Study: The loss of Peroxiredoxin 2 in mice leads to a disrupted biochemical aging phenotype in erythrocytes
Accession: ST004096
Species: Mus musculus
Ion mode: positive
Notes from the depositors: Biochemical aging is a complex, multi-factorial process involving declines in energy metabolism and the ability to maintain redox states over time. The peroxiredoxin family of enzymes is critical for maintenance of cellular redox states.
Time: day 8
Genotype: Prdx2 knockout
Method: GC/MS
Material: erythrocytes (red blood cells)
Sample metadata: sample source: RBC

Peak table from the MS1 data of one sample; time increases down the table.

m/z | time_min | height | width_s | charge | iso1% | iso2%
269.1 | 16.93 | 8.1e4 | 2 | - | - | -
401.1 | 16.93 | 9.0e4 | 5 | - | - | -
268.1 | 16.93 | 1.1e5 | 3 | - | - | -
190.2 | 16.94 | 9.7e4 | 4 | - | - | -
278.4 | 16.94 | 7.9e4 | 4 | - | - | -
57.2 | 16.94 | 6.8e4 | 1 | - | - | -
284.2 | 16.94 | 6.1e4 | 2 | - | - | -
134.0 | 16.94 | 9.9e4 | 3 | - | - | -
134.9 | 16.94 | 6.5e4 | 2 | - | - | -
430.2 | 16.95 | 1.1e5 | 7 | - | - | -
239.1 | 16.95 | 6.5e4 | 3 | - | - | -
220.7 | 16.95 | 1.1e5 | 1 | - | - | -
175.8 | 16.96 | 9.2e4 | 2 | - | - | -
161.1 | 16.96 | 7.2e4 | 2 | - | - | -
416.3 | 16.96 | 6.7e4 | 4 | - | - | -
490.3 | 16.96 | 6.1e4 | 2 | - | - | -
77.9 | 16.96 | 6.1e4 | 2 | - | - | -
223.2 | 16.96 | 8.1e4 | 2 | - | - | -
356.1 | 16.97 | 1.2e5 | 1 | - | - | -
414.8 | 16.97 | 1.0e5 | 2 | - | - | -
95.4 | 16.97 | 9.8e4 | 2 | - | - | -
119.3 | 16.97 | 7.3e4 | 2 | - | - | -
280.3 | 16.98 | 1.5e5 | 2 | - | - | -
149.1 | 16.98 | 1.3e5 | 2 | - | - | -
115.1 | 16.98 | 9.0e4 | 3 | - | - | -
313.1 | 16.98 | 7.7e4 | 1 | - | - | -
315.0 | 16.99 | 7.8e4 | 2 | 1 | 24 | -
77.1 | 16.99 | 6.5e4 | 2 | - | - | -
323.3 | 16.99 | 6.1e4 | 1 | - | - | -
103.0 | 16.99 | 6.1e4 | 7 | - | - | -
162.8 | 16.99 | 9.5e4 | 2 | - | - | -
145.2 | 16.99 | 6.5e4 | 3 | - | - | -
133.4 | 17.00 | 1.4e5 | 2 | - | - | -
357.1 | 17.00 | 8.3e4 | 4 | - | - | -
91.1 | 17.00 | 7.2e4 | 2 | - | - | -
132.7 | 17.00 | 1.2e5 | 2 | - | - | -
210.1 | 17.00 | 1.2e5 | 4 | - | - | -
203.9 | 17.00 | 8.2e4 | 5 | - | - | -
414.2 | 17.00 | 6.6e4 | 2 | - | - | -
428.6 | 17.00 | 6.4e4 | 1 | - | - | -
279.0 | 17.01 | 8.0e4 | 2 | - | - | -
95.4 | 17.01 | 7.8e4 | 1 | - | - | -
117.2 | 17.01 | 6.4e4 | 3 | - | - | -
87.5 | 17.01 | 6.0e4 | 2 | - | - | -
96.7 | 17.02 | 9.7e4 | 5 | - | - | -
192.1 | 17.02 | 2.0e5 | 6 | - | - | -
431.2 | 17.02 | 8.7e4 | 4 | - | - | -
205.2 | 17.03 | 2.0e5 | 11 | - | - | -
415.1 | 17.03 | 1.6e5 | 4 | 1 | 35 | -
131.1 | 17.03 | 9.8e4 | 4 | - | - | -
179.2 | 17.03 | 8.8e4 | 2 | - | - | -
430.1 | 17.03 | 1.0e5 | 1 | - | - | -
354.6 | 17.03 | 8.9e4 | 5 | - | - | -
279.6 | 17.03 | 8.3e4 | 1 | - | - | -
196.7 | 17.03 | 6.1e4 | 2 | - | - | -
284.2 | 17.03 | 9.1e4 | 1 | - | - | -
71.2 | 17.03 | 6.7e4 | 4 | - | - | -
163.0 | 17.04 | 9.6e4 | 3 | - | - | -
219.0 | 17.04 | 8.0e4 | 3 | - | - | -
77.1 | 17.04 | 7.7e4 | 2 | - | - | -
115.1 | 17.04 | 6.4e4 | 2 | - | - | -
146.5 | 17.05 | 2.1e5 | 2 | - | - | -
189.1 | 17.05 | 6.7e4 | 3 | - | - | -
313.1 | 17.05 | 6.4e4 | 5 | - | - | -
97.0 | 17.05 | 6.3e4 | 2 | - | - | -
278.5 | 17.05 | 6.1e4 | 3 | - | - | -
280.0 | 17.05 | 1.2e5 | 2 | - | - | -
98.1 | 17.05 | 6.4e4 | 2 | - | - | -
340.0 | 17.05 | 1.1e5 | 7 | - | - | -
194.2 | 17.05 | 1.0e5 | 2 | - | - | -
295.1 | 17.06 | 7.9e4 | 2 | - | - | -
119.3 | 17.06 | 6.7e4 | 1 | - | - | -
343.1 | 17.06 | 1.9e5 | 15 | - | - | -
253.1 | 17.06 | 1.1e5 | 3 | - | - | -
195.1 | 17.06 | 8.9e4 | 3 | - | - | -
203.1 | 17.06 | 6.4e4 | 3 | - | - | -
177.1 | 17.07 | 1.5e5 | 5 | - | - | -
203.9 | 17.07 | 9.9e4 | 5 | - | - | -
222.1 | 17.07 | 6.2e4 | 4 | - | - | -
220.2 | 17.07 | 7.4e4 | 5 | - | - | -
223.2 | 17.07 | 6.0e4 | 2 | - | - | -
428.5 | 17.08 | 1.1e5 | 2 | - | - | -
117.1 | 17.08 | 8.2e4 | 2 | - | - | -
340.6 | 17.08 | 2.4e5 | 2 | - | - | -
344.1 | 17.08 | 9.3e4 | 2 | - | - | -
249.0 | 17.08 | 1.5e5 | 3 | - | - | -
134.9 | 17.08 | 1.2e5 | 1 | - | - | -
416.1 | 17.08 | 7.0e4 | 2 | - | - | -
176.1 | 17.08 | 6.1e4 | 2 | - | - | -
254.3 | 17.09 | 7.3e4 | 2 | - | - | -
194.1 | 17.09 | 1.1e5 | 2 | - | - | -
251.1 | 17.09 | 1.0e5 | 8 | - | - | -
280.4 | 17.10 | 1.6e5 | 5 | - | - | -
265.4 | 17.10 | 1.2e5 | 2 | - | - | -
130.7 | 17.10 | 1.0e5 | 2 | - | - | -
87.2 | 17.10 | 7.8e4 | 2 | - | - | -
328.0 | 17.10 | 7.7e4 | 3 | - | - | -
165.1 | 17.10 | 7.0e4 | 2 | - | - | -
55.2 | 17.10 | 6.4e4 | 1 | - | - | -
326.2 | 17.11 | 1.1e5 | 2 | - | - | -
204.3 | 17.11 | 1.0e5 | 4 | - | - | -
268.1 | 17.11 | 8.2e4 | 6 | - | - | -
91.0 | 17.11 | 7.1e4 | 3 | - | - | -
103.0 | 17.11 | 7.5e4 | 3 | - | - | -
117.0 | 17.11 | 7.2e4 | 1 | - | - | -
205.5 | 17.12 | 1.6e5 | 4 | - | - | -
340.1 | 17.13 | 1.1e5 | 4 | - | - | -
280.0 | 17.13 | 1.1e5 | 2 | - | - | -
96.2 | 17.13 | 1.6e5 | 3 | - | - | -
249.1 | 17.13 | 1.4e5 | 4 | - | - | -
134.0 | 17.13 | 8.1e4 | 3 | - | - | -
165.0 | 17.14 | 6.5e4 | 1 | - | - | -
250.0 | 17.14 | 6.4e4 | 1 | - | - | -
135.1 | 17.14 | 1.8e5 | 4 | - | - | -
222.2 | 17.14 | 6.9e4 | 2 | - | - | -
220.7 | 17.15 | 7.8e4 | 3 | - | - | -
315.3 | 17.15 | 7.7e4 | 1 | - | - | -
190.1 | 17.15 | 7.7e4 | 4 | - | - | -
325.6 | 17.15 | 7.2e4 | 1 | - | - | -
115.1 | 17.15 | 7.1e4 | 2 | - | - | -
119.0 | 17.16 | 1.1e5 | 13 | - | - | -
279.5 | 17.16 | 1.0e5 | 4 | - | - | -
269.1 | 17.16 | 7.8e4 | 2 | - | - | -
399.0 | 17.16 | 7.3e4 | 2 | - | - | -
189.3 | 17.16 | 6.6e4 | 3 | - | - | -
284.0 | 17.17 | 8.5e4 | 3 | - | - | -
116.8 | 17.17 | 7.8e4 | 2 | - | - | -
489.3 | 17.17 | 6.2e4 | 2 | 1 | 39 | -
250.6 | 17.17 | 6.0e4 | 2 | - | - | -
132.2 | 17.18 | 6.9e4 | 4 | - | - | -
328.1 | 17.18 | 6.9e4 | 3 | - | - | -
179.1 | 17.18 | 6.6e4 | 3 | - | - | -
89.0 | 17.18 | 6.5e4 | 1 | - | - | -
130.8 | 17.18 | 6.7e4 | 3 | - | - | -
357.2 | 17.19 | 7.4e4 | 4 | - | - | -
327.0 | 17.19 | 2.5e5 | 12 | - | - | -
266.2 | 17.20 | 9.9e4 | 2 | - | - | -
77.1 | 17.20 | 6.2e4 | 2 | - | - | -
189.1 | 17.20 | 7.0e4 | 2 | - | - | -
146.5 | 17.20 | 1.3e5 | 2 | - | - | -
326.0 | 17.21 | 1.4e5 | 6 | - | - | -
119.3 | 17.21 | 1.3e5 | 2 | - | - | -
355.6 | 17.21 | 7.8e4 | 2 | - | - | -
57.2 | 17.21 | 6.9e4 | 3 | - | - | -
205.1 | 17.22 | 2.3e5 | 12 | - | - | -
119.0 | 17.22 | 8.9e4 | 5 | - | - | -
327.9 | 17.22 | 7.5e4 | 2 | - | - | -
190.5 | 17.23 | 1.4e5 | 2 | - | - | -
415.4 | 17.23 | 9.6e4 | 4 | - | - | -
252.1 | 17.23 | 6.5e4 | 3 | - | - | -
163.3 | 17.23 | 6.5e4 | 2 | - | - | -
254.2 | 17.23 | 6.3e4 | 1 | - | - | -
401.1 | 17.24 | 1.1e5 | 1 | - | - | -
253.4 | 17.24 | 6.5e4 | 2 | - | - | -
329.1 | 17.24 | 7.3e4 | 2 | - | - | -
295.0 | 17.25 | 9.3e4 | 2 | - | - | -
177.1 | 17.25 | 1.4e5 | 1 | - | - | -
223.1 | 17.25 | 9.4e4 | 1 | - | - | -
81.1 | 17.25 | 6.0e4 | 2 | - | - | -
210.2 | 17.26 | 8.6e4 | 2 | - | - | -
96.8 | 17.26 | 8.4e4 | 2 | - | - | -
95.5 | 17.26 | 1.3e5 | 2 | - | - | -
204.1 | 17.26 | 8.4e4 | 4 | - | - | -
313.3 | 17.26 | 7.7e4 | 3 | - | - | -
294.7 | 17.26 | 6.0e4 | 2 | - | - | -
204.5 | 17.27 | 1.2e5 | 3 | - | - | -
220.3 | 17.27 | 6.4e4 | 3 | - | - | -
416.4 | 17.27 | 6.1e4 | 3 | - | - | -
249.1 | 17.27 | 1.3e5 | 6 | 1 | 29 | -
163.0 | 17.27 | 1.0e5 | 1 | - | - | -
70.2 | 17.27 | 6.6e4 | 1 | - | - | -
145.1 | 17.27 | 6.4e4 | 3 | - | - | -
105.0 | 17.28 | 6.1e4 | 1 | - | - | -
340.5 | 17.28 | 2.0e5 | 4 | - | - | -
190.3 | 17.29 | 1.1e5 | 2 | - | - | -
131.1 | 17.29 | 8.9e4 | 3 | - | - | -
268.2 | 17.29 | 8.2e4 | 3 | - | - | -
115.1 | 17.29 | 7.4e4 | 4 | - | - | -
329.1 | 17.29 | 7.3e4 | 2 | - | - | -
97.0 | 17.29 | 9.8e4 | 2 | - | - | -
292.3 | 17.29 | 6.8e4 | 2 | - | - | -
189.1 | 17.29 | 6.0e4 | 3 | - | - | -
340.0 | 17.30 | 9.3e4 | 2 | - | - | -
264.4 | 17.30 | 6.8e4 | 2 | - | - | -
402.1 | 17.30 | 6.6e4 | 2 | - | - | -
89.2 | 17.30 | 6.2e4 | 4 | - | - | -
81.0 | 17.30 | 6.0e4 | 2 | - | - | -
325.2 | 17.30 | 1.8e5 | 2 | - | - | -
339.3 | 17.30 | 8.2e4 | 2 | - | - | -
121.1 | 17.30 | 6.4e4 | 5 | - | - | -
72.0 | 17.30 | 1.8e5 | 2 | - | - | -
118.6 | 17.30 | 7.3e4 | 1 | - | - | -
178.1 | 17.30 | 6.3e4 | 2 | - | - | -
165.1 | 17.31 | 6.2e4 | 1 | - | - | -
431.1 | 17.31 | 9.2e4 | 4 | - | - | -
269.2 | 17.31 | 8.2e4 | 2 | - | - | -
311.2 | 17.32 | 7.5e4 | 2 | - | - | -
248.6 | 17.32 | 7.3e4 | 2 | - | - | -
103.1 | 17.32 | 8.5e4 | 3 | - | - | -
119.0 | 17.32 | 1.2e5 | 5 | - | - | -
197.2 | 17.32 | 1.2e5 | 4 | - | - | -
295.0 | 17.32 | 1.0e5 | 2 | - | - | -
328.1 | 17.32 | 9.7e4 | 5 | - | - | -
134.1 | 17.32 | 9.3e4 | 2 | - | - | -
239.0 | 17.32 | 7.6e4 | 1 | - | - | -
88.9 | 17.32 | 6.0e4 | 1 | - | - | -
280.6 | 17.33 | 2.5e5 | 2 | - | - | -
266.2 | 17.33 | 1.2e5 | 2 | - | - | -
489.2 | 17.33 | 8.6e4 | 2 | - | - | -
237.7 | 17.33 | 7.3e4 | 2 | - | - | -
475.3 | 17.33 | 6.2e4 | 2 | 1 | 32 | -
284.2 | 17.33 | 1.1e5 | 1 | - | - | -
96.9 | 17.35 | 1.0e5 | 2 | - | - | -
189.0 | 17.35 | 6.7e4 | 2 | - | - | -
490.1 | 17.35 | 6.3e4 | 1 | - | - | -
339.2 | 17.35 | 1.0e5 | 2 | - | - | -
357.3 | 17.35 | 6.2e4 | 1 | - | - | -
132.2 | 17.35 | 9.7e4 | 4 | - | - | -
219.2 | 17.35 | 9.5e4 | 1 | - | - | -
340.6 | 17.36 | 2.4e5 | 2 | - | - | -
430.2 | 17.36 | 1.1e5 | 4 | - | - | -
399.1 | 17.36 | 9.1e4 | 1 | - | - | -
277.5 | 17.36 | 7.8e4 | 2 | - | - | -
77.0 | 17.36 | 7.0e4 | 3 | - | - | -
249.1 | 17.37 | 1.4e5 | 3 | - | - | -
416.2 | 17.37 | 6.4e4 | 3 | - | - | -
284.4 | 17.37 | 7.1e4 | 2 | - | - | -
315.2 | 17.38 | 7.7e4 | 2 | - | - | -
162.8 | 17.38 | 7.2e4 | 3 | - | - | -
414.6 | 17.38 | 6.0e4 | 2 | - | - | -
205.2 | 17.38 | 2.2e5 | 10 | - | - | -
489.2 | 17.38 | 7.7e4 | 2 | - | - | -
121.1 | 17.38 | 7.6e4 | 4 | - | - | -
103.4 | 17.38 | 6.2e4 | 2 | - | - | -
279.1 | 17.39 | 1.1e5 | 1 | - | - | -
264.4 | 17.39 | 6.9e4 | 3 | - | - | -
252.0 | 17.39 | 6.6e4 | 1 | - | - | -
72.1 | 17.39 | 1.6e5 | 2 | - | - | -
385.1 | 17.39 | 6.8e4 | 1 | - | - | -
280.4 | 17.40 | 2.4e5 | 2 | - | - | -
197.2 | 17.40 | 9.3e4 | 2 | - | - | -
416.2 | 17.40 | 6.2e4 | 1 | - | - | -
194.2 | 17.40 | 1.0e5 | 3 | - | - | -
431.0 | 17.40 | 6.9e4 | 2 | - | - | -
97.3 | 17.40 | 6.1e4 | 4 | - | - | -
204.4 | 17.40 | 1.5e5 | 1 | - | - | -
179.1 | 17.40 | 9.9e4 | 1 | - | - | -
134.0 | 17.40 | 9.6e4 | 2 | - | - | -
95.3 | 17.40 | 8.5e4 | 2 | - | - | -
57.1 | 17.40 | 8.5e4 | 2 | - | - | -
190.2 | 17.40 | 7.7e4 | 3 | - | - | -
104.0 | 17.40 | 6.5e4 | 2 | - | - | -
85.1 | 17.41 | 8.4e4 | 2 | - | - | -
269.1 | 17.41 | 9.8e4 | 6 | - | - | -
399.2 | 17.41 | 8.3e4 | 2 | - | - | -
279.5 | 17.42 | 1.1e5 | 3 | - | - | -
129.1 | 17.42 | 9.1e4 | 2 | - | - | -
77.0 | 17.42 | 7.4e4 | 1 | - | - | -
220.1 | 17.42 | 7.0e4 | 3 | - | - | -
210.2 | 17.42 | 1.0e5 | 2 | - | - | -
149.1 | 17.42 | 1.1e5 | 2 | - | - | -
312.3 | 17.42 | 7.5e4 | 2 | - | - | -
251.0 | 17.43 | 1.1e5 | 2 | - | - | -
401.1 | 17.43 | 8.8e4 | 2 | - | - | -
265.2 | 17.43 | 2.0e5 | 4 | - | - | -
132.1 | 17.43 | 6.8e4 | 2 | - | - | -
91.1 | 17.44 | 6.9e4 | 2 | - | - | -
81.1 | 17.44 | 5.9e4 | 3 | - | - | -
429.1 | 17.44 | 2.0e5 | 15 | - | - | -
146.3 | 17.44 | 1.3e5 | 3 | - | - | -
323.3 | 17.44 | 6.8e4 | 2 | - | - | -
145.3 | 17.44 | 6.5e4 | 3 | - | - | -
176.2 | 17.45 | 7.5e4 | 1 | - | - | -
253.1 | 17.45 | 8.7e4 | 10 | - | - | -
165.2 | 17.45 | 6.0e4 | 1 | - | - | -
356.2 | 17.45 | 1.1e5 | 4 | - | - | -
179.2 | 17.45 | 7.3e4 | 3 | - | - | -
203.2 | 17.46 | 6.7e4 | 9 | - | - | -
76.8 | 17.46 | 6.8e4 | 3 | - | - | -
353.1 | 17.47 | 7.0e4 | 2 | - | - | -
135.2 | 17.47 | 1.2e5 | 1 | - | - | -
250.6 | 17.47 | 8.2e4 | 4 | - | - | -
295.2 | 17.47 | 6.8e4 | 5 | - | - | -
340.0 | 17.47 | 1.0e5 | 7 | - | - | -
490.4 | 17.47 | 6.1e4 | 1 | - | - | -
194.1 | 17.48 | 1.3e5 | 1 | - | - | -
279.0 | 17.48 | 9.4e4 | 2 | - | - | -
277.2 | 17.48 | 8.5e4 | 1 | - | - | -
339.4 | 17.48 | 7.1e4 | 4 | - | - | -
162.7 | 17.48 | 1.1e5 | 1 | - | - | -
428.6 | 17.48 | 1.0e5 | 1 | - | - | -
195.1 | 17.48 | 9.6e4 | 4 | - | - | -
344.0 | 17.48 | 7.7e4 | 1 | - | - | -
72.0 | 17.49 | 2.0e5 | 3 | - | - | -
190.5 | 17.49 | 1.7e5 | 2 | - | - | -
176.7 | 17.49 | 1.1e5 | 1 | - | - | -
338.9 | 17.49 | 8.9e4 | 3 | - | - | -
85.1 | 17.49 | 7.9e4 | 1 | - | - | -
105.1 | 17.49 | 6.4e4 | 2 | - | - | -
56.1 | 17.49 | 6.8e4 | 1 | - | - | -
416.1 | 17.50 | 6.5e4 | 5 | - | - | -
145.3 | 17.50 | 6.7e4 | 3 | - | - | -
354.8 | 17.50 | 1.1e5 | 2 | - | - | -
149.1 | 17.50 | 1.0e5 | 9 | - | - | -
95.2 | 17.50 | 7.1e4 | 1 | - | - | -
414.7 | 17.51 | 6.8e4 | 2 | - | - | -
77.1 | 17.51 | 6.0e4 | 4 | - | - | -
145.9 | 17.51 | 7.8e4 | 4 | - | - | -
89.0 | 17.51 | 6.2e4 | 3 | - | - | -
134.8 | 17.52 | 9.2e4 | 2 | - | - | -
190.2 | 17.52 | 8.2e4 | 3 | - | - | -
417.0 | 17.52 | 6.5e4 | 2 | - | - | -
222.2 | 17.52 | 6.5e4 | 3 | - | - | -
69.0 | 17.52 | 6.0e4 | 1 | - | - | -
399.1 | 17.52 | 7.3e4 | 5 | - | - | -
324.2 | 17.52 | 7.1e4 | 4 | - | - | -
431.1 | 17.52 | 7.4e4 | 2 | - | - | -
250.1 | 17.52 | 7.1e4 | 2 | - | - | -
280.3 | 17.53 | 1.6e5 | 2 | - | - | -
219.1 | 17.53 | 6.8e4 | 4 | - | - | -
339.3 | 17.53 | 6.3e4 | 3 | - | - | -
238.9 | 17.53 | 5.9e4 | 4 | - | - | -
223.0 | 17.54 | 9.4e4 | 3 | - | - | -
312.9 | 17.54 | 7.7e4 | 2 | - | - | -
357.0 | 17.54 | 7.0e4 | 1 | - | - | -
161.9 | 17.54 | 6.4e4 | 2 | - | - | -
251.0 | 17.55 | 1.6e5 | 3 | - | - | -
165.1 | 17.55 | 9.1e4 | 1 | - | - | -
87.1 | 17.55 | 5.9e4 | 2 | - | - | -
177.1 | 17.55 | 1.5e5 | 3 | - | - | -
160.8 | 17.55 | 6.2e4 | 1 | - | - | -
415.2 | 17.56 | 1.5e5 | 4 | - | - | -
401.1 | 17.56 | 9.8e4 | 4 | - | - | -
313.2 | 17.56 | 7.5e4 | 1 | - | - | -
146.5 | 17.56 | 1.6e5 | 4 | - | - | -
314.9 | 17.56 | 6.4e4 | 2 | - | - | -
130.8 | 17.56 | 6.0e4 | 2 | - | - | -
344.0 | 17.57 | 6.2e4 | 1 | - | - | -
115.0 | 17.57 | 8.9e4 | 5 | - | - | -
211.3 | 17.57 | 6.1e4 | 1 | 1 | 15 | -
189.2 | 17.57 | 6.0e4 | 3 | - | - | -
206.0 | 17.58 | 2.2e5 | 3 | - | - | -
249.1 | 17.58 | 1.3e5 | 2 | - | - | -
210.2 | 17.58 | 9.4e4 | 1 | - | - | -
96.9 | 17.58 | 9.1e4 | 3 | - | - | -
117.1 | 17.58 | 8.4e4 | 2 | - | - | -
264.4 | 17.58 | 7.8e4 | 3 | - | - | -
461.1 | 17.58 | 6.4e4 | 1 | - | - | -
205.2 | 17.59 | 2.2e5 | 3 | - | - | -
279.1 | 17.59 | 9.3e4 | 3 | - | - | -
222.1 | 17.59 | 8.1e4 | 2 | - | - | -
239.1 | 17.59 | 7.3e4 | 4 | - | - | -
279.4 | 17.59 | 6.2e4 | 2 | - | - | -
97.2 | 17.60 | 6.6e4 | 1 | - | - | -
220.5 | 17.60 | 6.4e4 | 1 | - | - | -
354.6 | 17.60 | 8.7e4 | 2 | - | - | -
134.2 | 17.60 | 8.2e4 | 5 | - | - | -
205.6 | 17.60 | 2.1e5 | 10 | - | - | -
190.1 | 17.61 | 6.4e4 | 2 | - | - | -
120.6 | 17.61 | 6.3e4 | 3 | - | - | -
279.8 | 17.62 | 1.2e5 | 2 | - | - | -
268.9 | 17.62 | 6.0e4 | 2 | - | - | -
205.1 | 17.62 | 2.0e5 | 3 | - | - | -
415.0 | 17.62 | 1.5e5 | 4 | - | - | -
131.0 | 17.62 | 9.5e4 | 3 | - | - | -
263.2 | 17.62 | 6.7e4 | 2 | - | - | -
428.7 | 17.62 | 1.3e5 | 2 | - | - | -
96.8 | 17.62 | 8.6e4 | 2 | - | - | -
264.8 | 17.63 | 1.2e5 | 2 | - | - | -
295.2 | 17.63 | 1.0e5 | 2 | - | - | -
190.5 | 17.63 | 9.7e4 | 1 | - | - | -
416.1 | 17.63 | 1.1e5 | 1 | 1 | 23 | -
220.3 | 17.63 | 1.0e5 | 2 | - | - | -
133.9 | 17.63 | 8.2e4 | 3 | - | - | -
329.0 | 17.63 | 7.9e4 | 2 | - | - | -
132.2 | 17.63 | 6.7e4 | 1 | - | - | -
338.8 | 17.64 | 6.7e4 | 4 | - | - | -
67.2 | 17.64 | 6.4e4 | 2 | - | - | -
204.4 | 17.64 | 1.2e5 | 2 | - | - | -
324.3 | 17.65 | 7.5e4 | 2 | - | - | -
503.2 | 17.65 | 6.7e4 | 6 | - | - | -
163.1 | 17.65 | 8.3e4 | 6 | - | - | -
86.9 | 17.65 | 6.2e4 | 3 | - | - | -
343.8 | 17.66 | 6.5e4 | 1 | - | - | -
164.8 | 17.66 | 6.0e4 | 2 | - | - | -
162.7 | 17.66 | 7.4e4 | 2 | - | - | -
293.2 | 17.66 | 7.0e4 | 1 | - | - | -
176.5 | 17.67 | 9.0e4 | 2 | - | - | -
323.4 | 17.67 | 9.0e4 | 1 | - | - | -
489.2 | 17.67 | 7.0e4 | 2 | - | - | -
324.7 | 17.67 | 2.2e5 | 1 | - | - | -
266.2 | 17.67 | 1.0e5 | 2 | - | - | -
115.2 | 17.67 | 7.0e4 | 2 | - | - | -
132.7 | 17.68 | 1.3e5 | 3 | - | - | -
196.9 | 17.68 | 8.6e4 | 2 | - | - | -
219.0 | 17.68 | 7.9e4 | 3 | - | - | -
179.1 | 17.68 | 6.3e4 | 6 | - | - | -
295.1 | 17.68 | 6.8e4 | 4 | - | - | -
105.0 | 17.68 | 6.5e4 | 4 | - | - | -
132.1 | 17.68 | 6.4e4 | 3 | - | - | -
